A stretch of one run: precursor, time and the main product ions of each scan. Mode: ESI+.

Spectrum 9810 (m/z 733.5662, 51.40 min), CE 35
mz[522.3472]=2
mz[552.2574]=3
mz[553.5388]=15
mz[570.2642]=12
mz[571.3448]=100
mz[593.1747]=4
mz[599.1105]=2
mz[612.2502]=6
mz[621.2510]=10
mz[622.2061]=4
mz[658.8367]=3
mz[699.1603]=2
mz[715.7258]=4

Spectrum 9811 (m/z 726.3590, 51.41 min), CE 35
mz[368.7861]=20
mz[413.1202]=39
mz[546.1730]=11
mz[590.5558]=11
mz[596.0618]=27
mz[609.5580]=24
mz[613.2819]=100
mz[614.6077]=15
mz[626.5576]=18
mz[648.3361]=9
mz[652.1377]=15
mz[654.4344]=10
mz[707.3962]=65
mz[708.2778]=35

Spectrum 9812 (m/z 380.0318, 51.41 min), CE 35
mz[311.8955]=100

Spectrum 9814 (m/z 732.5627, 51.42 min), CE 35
mz[552.4057]=11
mz[569.8608]=15
mz[570.4745]=100
mz[620.4444]=4
mz[714.3943]=4

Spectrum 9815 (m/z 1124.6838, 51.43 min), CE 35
mz[863.7500]=2
mz[994.5417]=6
mz[995.6949]=7
mz[1037.6526]=2
mz[1038.5803]=4
mz[1065.6366]=74
mz[1066.6211]=100
mz[1067.7325]=2
mz[1095.5848]=3
mz[1096.6206]=4
mz[1105.6501]=17
mz[1106.6418]=25

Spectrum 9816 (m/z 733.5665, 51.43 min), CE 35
mz[272.2345]=5
mz[521.9249]=4
mz[535.5143]=8
mz[552.0496]=5
mz[553.4901]=18
mz[570.4246]=23
mz[571.4677]=100
mz[590.6813]=4
mz[616.5181]=6
mz[621.5300]=9
mz[622.7166]=6
mz[667.6900]=6
mz[673.3217]=4
mz[715.7831]=14

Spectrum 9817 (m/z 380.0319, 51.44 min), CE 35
mz[311.9022]=100

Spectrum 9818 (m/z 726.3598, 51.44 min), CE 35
mz[397.2394]=48
mz[486.7334]=21
mz[531.3945]=41
mz[589.8308]=21
mz[596.3038]=25
mz[609.1491]=38
mz[612.0935]=26
mz[613.6316]=100
mz[614.5706]=27
mz[631.6524]=33
mz[636.5058]=22
mz[695.3544]=35
mz[707.4516]=31
mz[708.4661]=38

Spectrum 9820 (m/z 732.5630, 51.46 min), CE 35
mz[552.4426]=10
mz[569.8305]=5
mz[570.4496]=100
mz[620.5120]=3
mz[714.3860]=3

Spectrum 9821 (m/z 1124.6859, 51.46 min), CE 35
mz[863.5576]=2
mz[898.6205]=3
mz[994.4946]=7
mz[995.6627]=7
mz[1037.6818]=3
mz[1038.6755]=4
mz[1065.6448]=96
mz[1066.6246]=100
mz[1067.4995]=3
mz[1095.5679]=3
mz[1096.6531]=5
mz[1105.6665]=23
mz[1106.6621]=25

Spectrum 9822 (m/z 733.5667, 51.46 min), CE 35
mz[343.2337]=4
mz[521.3057]=7
mz[522.4949]=6
mz[553.4561]=7
mz[570.4814]=16
mz[571.3563]=100
mz[593.4437]=4
mz[612.5547]=4
mz[613.3028]=9
mz[621.4412]=20
mz[622.3253]=12
mz[635.3052]=4
mz[715.3209]=8
mz[716.6868]=4

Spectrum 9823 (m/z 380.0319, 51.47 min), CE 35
mz[311.8993]=100

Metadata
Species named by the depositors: Brassica oleracea var. capitata
Acquired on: LTQ-FT (Thermo Fisher Scientific)
Sample: organism: Brassica oleracea var. capitata; tissue: leaf; cultivar: Satsuki Jouou
Project: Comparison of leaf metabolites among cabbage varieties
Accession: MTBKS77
